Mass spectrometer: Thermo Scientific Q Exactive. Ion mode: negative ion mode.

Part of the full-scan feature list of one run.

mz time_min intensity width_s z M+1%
435.223 6.14 8.2e4 4 - -
124.052 6.14 7.6e4 41 - -
433.244 6.14 7.6e4 6 - -
415.234 6.14 7.6e4 3 - -
331.176 6.14 7.6e4 7 - -
359.208 6.14 7.2e4 5 - -
291.145 6.14 6.7e4 5 - -
215.115 6.14 6.7e4 3 - -
431.228 6.14 6.6e4 4 - -
243.124 6.14 6.4e4 9 - -
217.108 6.14 6.1e4 4 - -
435.260 6.14 6.1e4 5 - -
153.092 6.14 6.0e4 2 - -
225.113 6.14 5.9e4 5 - -
167.071 6.14 5.8e4 5 - -
303.145 6.14 5.8e4 7 - -
373.187 6.14 5.7e4 3 - -
387.202 6.14 5.7e4 7 - -
303.181 6.14 5.7e4 5 - -
507.280 6.14 5.7e4 3 - -
465.234 6.14 5.4e4 3 - -
185.057 6.14 5.1e4 2 - -
219.007 6.14 4.8e4 4 - -
519.317 6.14 4.7e4 6 - -
349.187 6.14 4.6e4 6 - -
235.974 6.14 4.6e4 5 - -
125.061 6.14 4.4e4 7 - -
389.218 6.14 4.4e4 6 - -
463.255 6.14 4.4e4 5 - -
333.192 6.14 4.3e4 5 - -
261.134 6.14 4.1e4 5 - -
447.260 6.14 4.1e4 6 - -
553.322 6.14 4.1e4 3 - -
76.970 6.14 3.9e4 3 - -
195.102 6.14 3.7e4 7 - -
193.065 6.15 9.8e4 16 - -
244.130 6.15 9.4e4 3 - -
493.265 6.15 8.3e4 6 - -
405.213 6.15 7.9e4 8 - -
479.286 6.15 6.8e4 6 - -
249.081 6.15 6.5e4 10 - -
102.020 6.15 6.1e4 5 - -
139.077 6.15 6.0e4 3 - -
151.051 6.15 4.9e4 5 - -
196.011 6.15 4.8e4 5 - -
159.002 6.16 3.0e5 6 - -
163.063 6.16 1.2e5 7 - -
315.145 6.16 5.4e4 6 - -
121.066 6.16 3.7e4 5 - -
118.030 6.16 3.6e4 7 - -
143.076 6.16 3.3e4 3 - -
119.976 6.17 1.2e5 13 - -
224.166 6.17 9.4e4 9 - -
215.051 6.17 7.7e4 12 - -
136.017 6.17 6.2e4 8 - -
129.976 6.17 5.3e4 2 - -
297.243 6.17 4.3e4 175 - -
339.200 6.17 3.5e4 2 - -
165.067 6.17 3.4e4 20 - -
145.087 6.18 5.5e4 38 - -
106.041 6.18 5.0e4 10 - -
163.941 6.18 4.3e4 6 - -
135.051 6.18 4.2e4 30 - -
120.977 6.18 3.9e4 11 - -
105.038 6.18 3.3e4 8 - -
101.024 6.19 2.8e5 7 - -
162.940 6.19 4.9e4 5 - -
104.021 6.20 3.3e5 5 - -
158.989 6.20 1.5e5 28 - -
148.970 6.20 8.4e4 6 - -
297.103 6.20 6.8e4 3 - -
168.003 6.20 5.8e4 6 - -
124.040 6.20 4.1e4 15 - -
140.009 6.20 4.0e4 3 - -
105.955 6.21 1.8e5 23 - -
122.061 6.21 4.2e4 15 - -
112.999 6.21 4.1e4 35 - -
162.020 6.21 3.6e4 21 - -
148.906 6.22 1.6e5 3 - -
147.963 6.22 5.7e4 6 - -
119.947 6.22 3.6e4 6 - -
101.981 6.23 1.1e5 8 - -
130.061 6.24 2.2e5 70 - -
135.971 6.24 9.4e4 22 - -
99.047 6.24 7.3e4 70 - -
253.086 6.25 1.3e5 12 - -
116.929 6.26 3.5e5 16 - -
150.921 6.26 1.9e5 19 - -
128.045 6.26 7.7e4 23 - -
352.945 6.26 4.1e4 20 - -
117.929 6.26 4.0e4 15 - -
209.060 6.26 3.5e4 3 - -
116.072 6.27 3.6e5 108 - -
165.038 6.27 1.4e5 19 - -
135.045 6.27 1.2e5 565 - -
123.947 6.27 1.0e5 6 - -
157.994 6.27 9.1e4 25 - -
125.946 6.27 7.6e4 5 - -
368.977 6.27 6.3e4 15 - -
87.020 6.27 5.7e4 22 - -
